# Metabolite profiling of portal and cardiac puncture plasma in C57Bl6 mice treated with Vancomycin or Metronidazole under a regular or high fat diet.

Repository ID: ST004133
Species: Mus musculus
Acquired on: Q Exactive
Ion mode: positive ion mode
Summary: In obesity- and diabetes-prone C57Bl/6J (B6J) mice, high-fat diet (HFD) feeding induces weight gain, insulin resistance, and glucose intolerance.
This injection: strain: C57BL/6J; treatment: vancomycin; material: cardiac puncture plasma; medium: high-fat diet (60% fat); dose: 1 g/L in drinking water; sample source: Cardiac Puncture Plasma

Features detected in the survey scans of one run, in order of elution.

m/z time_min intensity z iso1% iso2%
254.210 1.93 3.4e5 - - -
526.428 1.93 3.0e5 - - -
313.116 1.93 2.9e5 - - -
405.126 1.93 2.6e5 - - -
613.259 1.93 2.6e5 - - -
331.126 1.93 2.2e5 - - -
229.178 1.93 2.2e5 - - -
183.137 1.93 2.2e5 - - -
756.627 1.93 2.2e5 - - -
112.075 1.93 2.0e5 - - -
324.287 1.93 1.9e5 - - -
333.142 1.93 2.7e6 1 23 -
755.553 1.93 2.1e6 1 43 12
211.168 1.93 1.9e6 1 15 -
193.158 1.93 1.8e6 1 13 -
181.025 1.93 1.8e6 - - -
242.210 1.93 1.8e6 - - -
76.272 1.93 1.7e6 - - -
263.147 1.93 1.2e6 - - -
370.059 1.93 1.1e6 - - -
342.064 1.93 1.1e6 - - -
361.136 1.93 1.1e6 1 21 -
438.376 1.93 1.0e6 1 25 -
76.271 1.93 1.0e6 - - -
389.151 1.93 9.4e5 - - -
220.117 1.93 9.4e5 - - -
424.360 1.93 9.3e5 1 37 -
738.527 1.93 8.9e5 1 55 -
700.565 1.93 8.2e5 1 48 -
175.147 1.93 8.2e5 - - -
139.074 1.93 7.6e5 - - -
462.264 1.93 7.5e5 - - -
452.392 1.93 7.2e5 - - -
708.445 1.93 6.2e5 1 34 -
197.152 1.93 6.0e5 - - -
76.384 1.93 5.6e5 - - -
468.387 1.93 5.5e5 - - -
288.215 1.93 5.4e5 - - -
302.230 1.93 5.0e5 - - -
179.142 1.93 5.0e5 - - -
328.318 1.93 4.7e5 - - -
152.070 1.93 4.4e5 - - -
227.182 1.93 4.3e5 - - -
300.287 1.93 4.2e5 - - -
347.157 1.93 4.2e5 - - -
180.158 1.93 3.8e5 - - -
359.121 1.93 3.6e5 - - -
783.585 1.93 3.6e5 - - -
734.570 1.93 3.4e5 - - -
683.128 1.93 3.3e5 - - -
240.194 1.93 3.1e5 - - -
363.152 1.93 3.0e5 - - -
249.131 1.93 2.8e5 - - -
353.229 1.93 2.8e5 - - -
172.169 1.93 2.7e5 - - -
76.383 1.93 2.7e5 - - -
782.642 1.93 2.6e5 - - -
436.230 1.93 2.5e5 - - -
350.302 1.93 2.4e5 - - -
716.560 1.93 2.3e5 - - -
718.574 1.93 2.3e5 - - -
502.371 1.93 2.2e5 - - -
111.080 1.93 2.1e5 - - -
161.132 1.93 2.1e5 - - -
331.209 1.93 2.0e5 - - -
489.206 1.93 2.0e5 - - -
268.225 1.93 1.9e5 - - -
198.051 1.94 1.4e6 - - -
258.058 1.94 1.2e6 - - -
531.307 1.94 6.1e5 1 29 -
173.116 1.94 5.7e5 - - -
482.402 1.94 5.1e5 1 29 -
673.280 1.94 4.7e5 1 54 -
326.303 1.94 4.6e5 - - -
107.070 1.94 4.3e5 - - -
212.163 1.94 4.0e5 - - -
426.318 1.94 3.8e5 - - -
216.158 1.94 3.7e5 - - -
183.077 1.94 3.2e5 - - -
198.148 1.94 3.1e5 - - -
466.407 1.94 3.0e5 - - -
285.130 1.94 2.6e5 - - -
511.346 1.94 2.5e5 - - -
377.132 1.94 2.2e5 - - -
510.433 1.94 2.0e5 - - -
143.106 1.94 1.9e5 - - -
171.614 1.94 1.9e5 - - -
232.042 1.94 5.7e5 - - -
200.163 1.94 5.3e5 - - -
230.173 1.94 4.2e5 - - -
154.085 1.94 3.2e5 - - -
186.148 1.94 2.7e5 - - -
514.281 1.94 2.3e5 - - -
319.126 1.94 2.1e5 - - -
223.168 1.94 1.8e5 - - -
246.058 1.95 1.7e6 1 14 -
347.219 1.95 1.0e6 1 21 -
71.085 1.95 1.0e6 - - -
216.194 1.95 8.3e5 - - -
287.194 1.95 5.3e5 1 20 -
496.270 1.95 3.7e5 - - -
243.213 1.95 2.9e5 - - -
247.053 1.95 2.9e5 - - -
132.101 1.95 2.9e5 - - -
89.059 1.95 2.8e5 - - -
515.312 1.95 2.7e5 - - -
242.173 1.95 2.5e5 - - -
272.220 1.95 2.2e5 - - -
265.080 1.95 2.0e5 - - -
273.068 1.95 1.9e5 - - -
373.271 1.95 1.9e5 - - -
158.026 1.95 1.2e6 - - -
131.533 1.95 4.0e5 - - -
394.219 1.95 3.7e5 - - -
332.328 1.95 3.3e5 - - -
261.131 1.95 2.8e5 - - -
111.020 1.95 2.7e5 - - -
190.143 1.95 2.0e5 - - -
112.111 1.95 1.9e5 - - -
274.199 1.96 3.1e5 - - -
207.158 1.96 2.1e6 - - -
83.060 1.96 9.7e5 - - -
682.121 1.96 5.7e5 - - -
283.173 1.96 4.0e5 - - -
105.090 1.96 3.3e5 - - -
86.096 1.96 3.0e5 - - -
131.117 1.96 2.6e5 - - -
73.064 1.96 2.3e5 - - -
684.118 1.96 2.2e5 1 60 -
550.625 1.96 1.8e5 - - -
304.297 1.97 5.3e5 - - -
87.080 1.97 3.7e5 - - -
262.178 1.97 3.5e5 - - -
131.106 1.97 3.2e5 - - -
149.116 1.97 2.6e5 - - -
130.158 1.97 1.9e5 - - -
286.210 1.97 7.9e5 - - -
269.184 1.97 4.6e5 1 21 -
224.184 1.97 3.6e5 - - -
191.126 1.97 2.2e5 - - -
200.048 1.98 7.2e5 1 11 -
145.060 1.98 3.7e5 - - -
113.034 1.98 2.2e5 - - -
232.068 1.98 6.3e5 - - -
182.018 1.98 3.8e5 - - -
189.063 1.98 2.9e5 - - -
133.085 1.98 1.9e5 - - -
244.062 1.99 9.6e5 1 11 -
219.021 1.99 2.9e5 - - -
208.161 1.99 2.4e5 - - -
274.076 1.99 1.5e6 - - -
300.199 1.99 5.9e5 - - -
206.065 1.99 5.3e5 - - -
130.049 1.99 2.6e5 - - -
174.050 2.00 6.0e5 - - -
140.106 2.00 4.1e5 - - -
344.225 2.00 3.0e5 1 21 -
340.044 2.00 1.0e6 - - -
709.066 2.00 6.2e5 1 13 -
334.073 2.00 4.3e5 1 19 -
250.054 2.00 3.9e5 - - -
177.042 2.00 3.8e5 - - -
179.039 2.00 3.7e5 - - -
391.050 2.00 3.3e5 - - -
442.057 2.00 2.9e5 - - -
267.080 2.00 2.0e5 - - -
114.029 2.00 1.8e5 - - -
338.047 2.01 1.2e6 - - -
711.063 2.01 1.1e6 1 10 -
446.051 2.01 8.4e5 - - -
336.050 2.01 6.3e5 - - -
717.054 2.01 6.1e5 - - -
393.047 2.01 2.9e5 - - -
719.052 2.01 2.8e5 - - -
495.060 2.01 1.8e5 - - -
713.060 2.01 1.4e6 1 12 76
499.054 2.01 6.9e5 - - -
285.045 2.01 4.7e5 - - -
501.051 2.01 4.7e5 - - -
287.042 2.01 3.0e5 - - -
503.048 2.01 2.4e5 - - -
450.044 2.01 2.1e5 - - -
395.044 2.01 1.9e5 - - -
444.053 2.02 7.4e5 - - -
448.048 2.02 5.5e5 - - -
79.021 2.02 5.0e5 - - -
497.057 2.02 4.6e5 - - -
283.048 2.02 2.8e5 - - -
342.042 2.02 4.1e5 - - -
74.096 2.03 2.4e6 - - -
102.127 2.04 5.1e5 1 9 -
223.987 2.04 2.6e5 - - -
232.153 2.05 8.2e5 1 15 -
276.128 2.05 2.4e5 - - -
184.985 2.06 2.5e5 - - -
369.349 2.06 1.6e6 1 28 4
130.060 2.06 5.6e5 - - -
460.266 2.06 4.5e5 1 34 -
690.612 2.06 2.2e5 1 54 -
85.039 2.07 2.4e5 - - -
